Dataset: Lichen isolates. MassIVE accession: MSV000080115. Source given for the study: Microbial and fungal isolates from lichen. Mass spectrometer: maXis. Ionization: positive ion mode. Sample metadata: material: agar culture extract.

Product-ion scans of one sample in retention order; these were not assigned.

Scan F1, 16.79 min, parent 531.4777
m/z|интенсивность
365.1649|999
377.1036|962
263.0843|833
171.0630|814
226.9538|777
299.0605|777
453.4889|777
457.3368|777
515.3728|758
220.2551|722
443.3116|722
529.3933|685
216.9770|666
529.2551|481

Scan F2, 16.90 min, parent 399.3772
m/z|интенсивность
397.3264|999
357.1429|807
329.2573|500
194.1500|450
144.0773|433
198.9939|433
265.9519|391
397.2296|391
326.7954|341
337.1293|316
396.8212|300
318.7542|291
365.3358|291

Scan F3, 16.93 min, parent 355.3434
m/z|интенсивность
216.9214|999
316.1624|550
317.1646|537
192.1780|525
228.0825|512
207.1730|474
238.0689|474
315.1547|462
225.7860|449
327.9155|449
180.1102|437

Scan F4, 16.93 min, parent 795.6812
m/z|интенсивность
793.4943|999
793.7332|899
129.9874|814
628.7402|799
365.1269|714
725.2849|699
679.3113|671
387.1562|628
753.1391|628
389.1048|599
459.3521|585
609.2863|557
381.3008|542
445.8168|542
509.4368|542
320.8543|528
507.1201|514
791.7103|514
448.2953|500
747.9540|500

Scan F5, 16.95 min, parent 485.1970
m/z|интенсивность
482.3018|999
357.3545|933
358.0735|933
119.0550|866
154.1149|750
485.2012|750
185.0721|683
301.9038|666
313.2736|650
246.0453|616
449.2616|616
423.0179|600
155.0081|583
480.5873|583
314.2686|416

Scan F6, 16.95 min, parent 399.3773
m/z|интенсивность
397.3223|999
298.9166|403
173.0813|395
381.1888|349
357.1498|341
219.0167|333
357.7534|333
379.3182|310
342.1550|287
213.0583|271

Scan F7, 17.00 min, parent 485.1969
m/z|интенсивность
313.2682|999
483.3667|535
173.0837|385
184.8960|385
190.1310|385
357.3712|370
197.9792|362
452.8114|362
204.7568|354
482.7837|338
283.0669|330
374.0685|330
406.8390|330
254.8762|323
284.9820|323
315.3069|315
456.2057|315
483.2705|315
278.8936|299
384.2329|299
232.0522|291
453.4850|275
483.4136|275
353.9318|260

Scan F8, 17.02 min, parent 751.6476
m/z|интенсивность
158.9701|999
749.1794|865
749.5046|865
388.8499|826
195.0553|807
456.8306|807
121.9692|788
729.2460|768
128.9503|749
469.8792|749
731.4511|749
309.2087|711
702.2209|711
702.4530|711
393.3169|692
440.5297|692
455.3054|692
666.5446|692
736.4816|692
284.8173|673
371.1564|673
445.3759|673
549.7733|673
686.1080|673
749.6133|673

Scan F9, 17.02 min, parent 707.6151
m/z|интенсивность
197.1902|999
171.1307|882
693.3732|866
282.9329|832
654.8098|832
690.4939|832
200.9472|782
327.0297|766
504.9221|749
680.3131|732
305.1556|716
541.4105|716
678.7878|716
704.5169|716
185.8904|683
418.2417|683
261.1383|649
307.2067|632
357.1471|632
393.8222|616
536.9233|616
630.6082|616
272.2399|583
297.1330|583
502.3942|583

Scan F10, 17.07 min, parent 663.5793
m/z|интенсивность
374.2991|999
607.3666|923
496.3367|847
141.0666|802
196.0655|802
346.7973|741
384.1194|681
532.2571|651
129.0881|635
434.8835|635
661.5464|635
504.4256|605
563.4643|605
371.1524|590
395.2134|590
227.9562|560
198.9743|545
644.5677|545
295.6801|530
348.0028|530
495.0385|530
595.7498|530
495.2638|500
184.9251|469

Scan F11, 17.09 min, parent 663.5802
m/z|интенсивность
374.2976|999
608.3902|949
497.2762|899
661.4506|762
614.9080|587
410.4950|550
173.0806|525
217.0968|525
437.2017|512
583.6523|512
295.1118|500
351.2546|500
184.8928|487
457.3274|487
581.3900|487
529.2348|475
498.8841|462
607.4100|462
609.4374|462
205.1751|450
301.1389|450
456.8296|450
636.6382|450
324.1812|437
495.2640|400
661.5149|362

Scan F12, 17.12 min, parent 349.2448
m/z|интенсивность
335.2890|999
342.2526|323
285.8450|318
129.9824|312
239.2057|306
237.7674|289
179.1441|271
105.0661|260
349.2429|237
259.8462|231
262.1676|231
198.0484|225
161.1298|220
303.2177|208
302.8505|202
317.2806|202
251.1949|196
347.1364|185

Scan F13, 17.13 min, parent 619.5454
m/z|интенсивность
617.4209|999
263.2437|761
459.4445|746
362.9285|716
462.3028|716
158.9720|701
461.2080|686
432.7682|642
173.0804|582
335.1545|582
441.8951|552
385.1800|537
487.1426|537
440.2441|522
619.5421|388

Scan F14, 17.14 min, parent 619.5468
m/z|интенсивность
267.1476|999
535.2729|876
189.1304|806
218.1069|806
246.1913|806
552.1642|789
558.9942|771
616.3851|771
617.5814|771
268.2123|754
536.9779|754
489.3380|736
617.9672|736
320.3123|718
483.2771|683
503.1387|683
451.1436|666
505.9818|666
578.9888|666
541.3588|648
170.1192|631
247.9776|613
617.4313|561
617.1215|526

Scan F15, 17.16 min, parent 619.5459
m/z|интенсивность
123.0108|999
617.4677|999
216.0162|942
350.4233|942
437.9469|924
499.4755|924
331.1266|905
513.5482|905
226.9467|867
617.3287|867
322.8996|848
470.1931|848
516.7599|848
348.9050|791
129.9894|773
426.2890|773
273.1530|754
431.1845|735
447.1280|735
558.5939|735
611.9014|735
225.0744|716
292.0224|716
498.8797|716
580.2053|716
512.9351|697
617.4325|697
355.2832|679

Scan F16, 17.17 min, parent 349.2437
m/z|интенсивность
335.2985|999
346.2558|522
282.9824|459
137.0440|441
186.0094|432
211.1763|423
265.2187|387
281.1608|387
305.2488|378
333.2776|369
148.1038|360
224.0932|360
333.3030|351
195.1355|342
264.1243|333
307.2479|324
177.1389|315
272.9754|315

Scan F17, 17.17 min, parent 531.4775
m/z|интенсивность
221.1120|999
465.2220|961
452.5520|906
460.3969|888
487.3014|851
464.1024|832
528.3470|758
203.8744|740
529.3934|703
529.2678|666
198.9782|518

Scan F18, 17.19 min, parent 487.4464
m/z|интенсивность
484.9628|999
283.2772|964
129.9985|930
422.1328|879
313.2656|861
215.1980|793
352.1542|775
237.1115|758
158.9623|723
387.8412|723
351.1503|706
357.3403|689
461.1190|672
156.8939|637
173.0283|637
485.0973|637
275.1070|620
392.0423|620
169.0177|603
284.2729|603
291.1967|603

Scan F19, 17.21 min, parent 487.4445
m/z|интенсивность
313.2752|999
429.2042|521
314.2795|510
358.3441|489
428.3635|468
113.0459|457
485.3136|457
339.3551|446
352.8948|446
423.2384|436
128.9526|404
382.1564|404
377.2469|393
485.3700|393
485.8582|393
226.9443|383
443.3371|383
485.4635|383
269.2241|372
251.2746|308

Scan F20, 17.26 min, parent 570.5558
m/z|интенсивность
554.4355|999
553.4452|528
158.9624|481
283.1670|452
177.1131|434
337.2610|434
149.1302|424
133.0846|415
218.1041|415
371.2358|415
119.0982|386
511.4044|386
404.1974|377
371.8274|368
513.5174|368
161.2035|358
173.0887|358
139.1138|349
195.0663|349
212.1031|349
295.9470|349
461.7351|330

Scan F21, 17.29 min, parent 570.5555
m/z|интенсивность
553.4173|999
200.2028|817
371.1596|681
511.5120|681
566.8748|651
132.8848|635
176.0599|635
567.4578|621
335.2790|590
566.2448|575
409.2422|545
288.1077|530
500.3845|469

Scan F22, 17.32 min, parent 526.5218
m/z|интенсивность
509.3992|999
327.1888|587
511.4207|536
455.3085|418
510.4132|395
230.8921|367
289.1492|305
500.2813|299
312.2495|288
512.9941|288
464.3300|271
133.0850|254
524.2520|254
211.1129|248
421.1767|248
355.2685|243
357.1466|243
510.3066|226
524.4343|226
177.1102|220
524.8354|220
271.2520|215
315.2731|215
523.4652|215
524.4799|215
271.2258|209
139.8730|203
173.0782|203

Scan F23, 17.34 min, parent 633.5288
m/z|интенсивность
226.9514|999
564.4757|574
144.9841|513
105.1419|460
174.0274|460
311.2557|460
563.4619|442
578.3574|433
135.0017|407
329.2358|398
505.2216|398
352.1398|371
284.1626|362
323.2400|362
270.0245|345
631.4606|345
419.3819|336
314.1520|327
499.0628|327
67.9096|318
299.1913|318
334.8167|318
422.8901|318
546.3624|318
629.1094|318
629.4739|318
466.1677|309
430.9091|301

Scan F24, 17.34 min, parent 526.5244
m/z|интенсивность
509.4026|999
510.4043|960
299.2498|592
173.0818|582
524.8268|572
225.1196|543
427.2888|524
302.2525|485
268.2614|456
151.9726|446
133.0892|437
312.2642|437
424.2581|437
437.2057|427
239.0249|407
122.0593|398
320.8756|378
176.1156|369
341.8635|369
409.2668|369
465.3860|369
217.1031|359
140.0685|339
456.3456|339
327.2006|310
524.4133|301
524.4787|271

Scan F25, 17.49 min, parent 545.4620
m/z|интенсивность
499.1286|999
543.4394|820
321.7562|656
504.8002|656
541.3073|656
543.3226|656
246.0475|641
218.8833|612
503.2900|597
355.2950|582
305.9098|567
499.3598|567
452.8145|552
173.0754|537
543.7549|537
481.2444|522

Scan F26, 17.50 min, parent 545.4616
m/z|интенсивность
539.0185|999
302.9112|942
314.8331|613
151.1591|601
191.0649|601
527.3646|601
531.4492|590
542.8000|579
228.9006|556
511.3153|556
501.3861|545
486.6740|534
511.8033|534
227.9531|522
543.5468|522
115.0692|511
512.3319|511
406.1403|500
245.0530|488
408.9004|488
211.1650|477
261.1092|477
221.0206|465
344.2335|465
543.3096|465
330.2114|454
488.3218|454
381.1956|443

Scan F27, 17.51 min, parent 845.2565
m/z|интенсивность
555.2944|999
823.1337|793
560.5172|720
183.0601|646
321.1108|646
529.2492|646
738.7781|632
679.5548|617
304.0959|602
803.9984|588
845.2632|588
309.9823|573
340.0003|573
439.1436|573
557.3347|573
813.4215|573
226.9417|558
249.1135|558
231.0192|544
355.2987|529
561.0668|529
840.6696|529
476.4503|514
690.2371|514
772.9235|514
785.7128|514

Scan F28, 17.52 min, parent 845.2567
m/z|интенсивность
243.9480|999
149.1252|879
555.2656|813
207.1328|786
815.6414|759
249.1855|733
299.2014|733
575.1542|693
270.9799|666
249.0221|653
321.1961|653
683.4974|653
311.2545|639
573.1752|626
308.9597|613
621.4050|586
663.0590|586
308.6939|573
292.0633|559
315.2566|546
427.2758|546
451.1349|546
758.8780|546
841.5161|533
843.7181|533
531.7744|519
265.9600|506
552.8422|506

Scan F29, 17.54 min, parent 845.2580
m/z|интенсивность
472.2534|999
174.9523|981
709.7275|878
226.9517|844
287.3511|844
503.2048|826
198.9682|809
840.5696|809
843.5811|809
577.9586|792
405.1413|775
578.8393|775
663.3606|758
403.1329|740
526.3356|740
763.7589|740
836.0405|740
423.0363|723
341.2925|706
429.1120|706
541.4504|706
777.7540|706
800.8958|706
816.5615|706
779.8145|689
824.5941|689
842.1513|689
173.0752|672

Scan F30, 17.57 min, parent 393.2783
m/z|интенсивность
393.2790|999
376.2379|740
385.8801|715
224.0784|666
379.9219|617
195.1189|579
119.0872|555
121.9866|555
214.1774|542
346.7932|530
368.7824|530
354.1701|518
390.2515|518
333.3032|506
336.2819|506
390.3065|506
391.2946|506
175.9543|493
306.9063|481
245.8229|469
350.9080|469
372.3299|469
149.0329|456
266.1595|444
377.3312|444
169.0178|432

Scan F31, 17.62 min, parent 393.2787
m/z|интенсивность
158.9648|999
391.1960|618
359.1954|547
391.2935|535
216.9299|523
254.9837|523
299.2805|523
376.3229|523
135.0802|511
338.1311|500
211.1128|487

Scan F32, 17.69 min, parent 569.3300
m/z|интенсивность
107.0006|999
252.2163|872
173.0751|854
272.0878|835
115.9972|781
362.9291|781
567.3313|781
144.1055|763
349.1312|763
226.9474|708
400.9060|690
532.6457|690
348.9453|672
569.3232|618

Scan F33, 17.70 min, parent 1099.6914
m/z|интенсивность
569.2289|999
570.2314|327
571.2267|284
472.2747|65
365.8751|54
506.9794|53
226.9581|52
367.3880|52
542.0244|45
395.1330|44
572.2165|44
921.2405|42
206.0766|42
566.6320|42
727.8894|42
554.2614|41
576.3995|41
672.1954|41
1027.2372|40
215.0166|39
292.9613|39
526.9838|39
310.1321|38
563.4671|37
408.6818|36
568.9224|36
569.1503|36
746.4771|36

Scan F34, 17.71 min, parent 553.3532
m/z|интенсивность
419.1826|999
300.2758|325
421.9359|314
173.0805|296
531.5214|296
542.9379|296
254.9039|291
498.3415|285
550.3409|267
257.0818|261
285.2364|261
368.4304|250
532.5267|250
546.6495|244
551.8219|238
259.1025|232
156.8140|227
405.1653|227
457.7953|227
421.2331|221
447.9359|221
489.3547|215
233.2139|209
406.1795|209
422.1895|209
266.9682|203
420.1861|197
551.3976|174

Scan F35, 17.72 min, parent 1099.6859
m/z|интенсивность
569.2280|999
570.2363|402
571.2263|267
553.2534|107
570.1740|98
554.2650|81
156.0224|73
567.4664|69
446.0257|66
576.1180|66
441.2888|65
571.2845|65
717.8412|65
331.8654|62
745.9557|62
974.8102|59
226.9471|56
911.0249|56
422.2672|54
423.1714|53
457.1525|51
804.4367|51

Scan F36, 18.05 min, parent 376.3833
m/z|интенсивность
198.9207|999
305.1620|982
137.0953|949
91.0533|883
333.0125|832
238.1392|749
309.2027|733
315.1455|699
328.8274|699
337.1656|699
251.1907|666
279.1489|666
334.2921|649
373.8906|649
374.1870|649
163.1421|632
223.1320|616
331.1665|616
374.1534|616
213.1621|599
374.3127|433

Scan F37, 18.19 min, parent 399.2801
m/z|интенсивность
397.3195|999
397.3727|865
253.9015|571
100.0782|526
160.8878|517
263.0681|508
213.2496|500
370.2481|500
109.0965|491
301.1409|491
299.7561|473
357.1432|473
311.9407|464
280.2776|455
201.1616|437
239.2414|437
309.9965|437
387.9828|437
396.3181|437
95.0890|428
243.0850|428
156.1501|419
159.0754|419
226.9470|419
302.1280|419
192.8877|410
372.9528|410
397.4232|410

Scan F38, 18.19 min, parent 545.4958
m/z|интенсивность
469.3528|999
163.1525|963
137.0792|927
304.9191|927
228.9941|892
175.0607|874
224.0429|874
431.2141|856
542.3043|856
189.9635|821
400.1784|803
140.9555|785
173.0796|785
479.0169|785
543.3760|785
543.4682|785
160.1213|767
177.1577|731
436.3165|731
537.6888|731
181.0329|713
243.9421|713
406.3530|713
501.3596|695
526.4603|695
226.9567|678
529.4326|660
400.2222|642

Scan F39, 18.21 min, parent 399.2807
m/z|интенсивность
397.3224|999
156.1386|540
164.2093|400
340.0998|380
314.0606|373
341.3157|373
257.1848|353
173.0811|333
317.2782|327
97.0651|320
265.9685|320
299.2122|320
303.1426|320
375.1084|300
388.6930|300
190.8891|293
337.1517|293
222.2356|286
260.7590|286
354.3994|286
397.0890|286
147.1176|280
302.1534|280
357.1584|280
313.8349|273
359.1508|273
95.0832|266
107.0793|260

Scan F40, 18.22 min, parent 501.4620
m/z|интенсивность
226.9779|999
376.0264|964
365.9642|911
468.2845|894
288.1421|859
317.0940|859
405.1948|824
197.0561|806
173.0755|789
417.0745|789
470.6519|771
442.1311|754
375.3282|736
226.9532|701
362.9286|701
498.3076|701
403.1822|684
450.4176|684
499.2938|684
191.1752|666
200.0821|666
290.8510|666
406.7065|666
121.1201|649
364.8838|649
499.4990|649
310.9435|631
335.8557|631

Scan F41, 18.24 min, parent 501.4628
m/z|интенсивность
498.2810|999
169.0750|842
257.1274|813
327.7572|799
370.8115|757
293.2386|742
458.2185|728
499.3211|699
410.2784|685
422.1296|685
451.2501|671
498.3121|671
261.1288|656
499.5969|656
181.0839|642
393.0723|642
415.1502|642
499.4768|642
196.1604|628
252.8816|628
336.9873|613
436.9740|613
226.9487|600
382.9038|600
262.0848|585
362.9230|585
217.1003|571
336.6768|571

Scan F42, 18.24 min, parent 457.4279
m/z|интенсивность
455.3105|999
374.0762|230
403.3181|220
144.9915|206
349.9289|206
374.0223|206
400.2226|206
413.4934|183
393.2183|178
129.9852|174
238.0937|174
411.3311|169
431.7189|169
436.2670|169
444.7588|169
374.9851|164

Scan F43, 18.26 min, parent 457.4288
m/z|интенсивность
455.3126|999
455.4365|485
197.9707|358
296.7283|336
254.1395|328
396.7304|328
139.0834|321
305.1556|321
120.9647|313
227.2028|313
239.1608|313
373.9644|313
454.3414|313
454.4389|313
210.9831|306
388.8067|306
260.1198|291
165.1286|283
239.0588|283
302.1489|283
421.3938|283
252.8752|276
304.9749|269
317.9805|269
327.0692|269
387.2386|269
391.2671|261
201.9872|224

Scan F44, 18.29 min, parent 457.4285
m/z|интенсивность
455.3106|999
457.4266|216
369.1732|212
403.2024|201
292.3328|193
205.9261|174
184.8784|170
298.8406|170
450.8064|166
173.0811|163
320.8689|163
354.0923|163
455.2295|159
373.1492|148
417.2047|148
380.2137|140
370.7197|132
444.2009|132
438.3844|129

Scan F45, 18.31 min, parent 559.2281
m/z|интенсивность
556.8604|999
299.0054|982
520.6360|947
475.2608|930
557.4321|930
376.7442|913
244.2779|878
246.1509|878
184.8822|775
209.1542|775
459.7317|775
135.0080|757
247.8305|757
515.7794|757
326.1015|740
217.1001|723
474.3198|723
536.9178|723
314.2084|706
331.2103|706
349.1435|706
555.3820|706
358.0689|689
371.1868|689
378.1167|689
532.5326|689
212.0828|671
322.1424|671

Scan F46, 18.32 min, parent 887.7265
m/z|интенсивность
455.3257|999
530.4083|983
169.0800|854
642.9164|821
741.8647|806
604.1732|790
735.8384|790
579.8515|741
672.9976|725
200.9499|709
679.9960|693
156.9888|677
872.8413|677
885.2324|677
456.3135|660
383.1877|644
388.2807|644
483.2599|644
231.1948|628
785.3336|628
829.9482|612
551.4119|596
75.0689|580
469.5123|580
527.3510|580
543.1063|580
884.5668|580
158.9675|564

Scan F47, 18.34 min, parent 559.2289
m/z|интенсивность
373.1042|999
358.9424|623
377.2342|613
315.6877|602
201.0906|591
500.8952|591
297.0762|580
497.3205|548
383.3234|537
464.2523|537
347.3008|505
532.7061|505
248.9937|494
343.1409|494
503.4998|494
557.4255|494
371.1674|484
555.8724|473
217.1069|462
371.0903|462
252.2767|451
253.9929|451
461.8840|451
268.9948|441
362.2340|441
461.0503|441
557.3629|441
329.8601|430

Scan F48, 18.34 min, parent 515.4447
m/z|интенсивность
511.8132|999
495.3903|982
500.4410|982
148.9308|929
210.1970|859
469.3440|841
303.3358|806
420.0701|789
454.0263|789
513.3361|789
421.3477|771
467.4008|754
495.3076|754
225.9829|719
286.0539|719
350.3003|719
420.3761|719
328.2068|701
456.3149|683
513.2865|683
226.8873|666
299.0530|666
457.3315|666
454.2554|648
497.3072|648
503.0935|648
123.9329|631
217.8099|631

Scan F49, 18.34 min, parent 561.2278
m/z|интенсивность
559.1298|999
559.3799|447
290.1447|46
498.7506|39
386.1731|38
223.9263|38
513.3790|38
534.7521|37
547.3340|36
416.3258|34
512.3896|33
147.0979|33
359.8819|33
521.6709|33
540.0947|32
217.1026|31
502.7766|31
559.3089|31
373.3210|30
558.3491|30
404.3008|30
439.3264|30
541.4832|30
149.1300|29
390.0153|29
475.3511|29
501.1491|29
444.7155|28

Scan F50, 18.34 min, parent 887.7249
m/z|интенсивность
226.9483|999
369.2676|716
129.9893|679
806.8323|666
184.9874|605
239.1752|592
720.4622|592
569.2983|580
753.7692|580
884.7334|567
225.1908|555
485.4403|555
761.2314|555
678.7291|543
842.6370|543
537.2771|530
369.2409|518
561.1271|506
785.5609|506
843.3593|506
225.2207|493
330.1819|493
422.9466|493
767.6638|493
871.8082|481
387.2739|469
389.8109|469
621.3997|469

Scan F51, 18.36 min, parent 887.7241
m/z|интенсивность
885.7944|999
388.2805|909
869.5982|879
476.8542|850
72.9493|805
371.1942|805
469.2855|775
776.7622|716
455.3173|701
861.7811|701
387.2772|686
575.4888|686
285.8187|671
345.0129|671
573.3138|671
399.2669|656
315.2215|641
469.3289|641
570.3251|641
233.9413|626
441.2939|596
470.2928|596
582.8118|596
652.8701|581
695.1184|581
838.1725|581
868.0789|581
279.1590|567
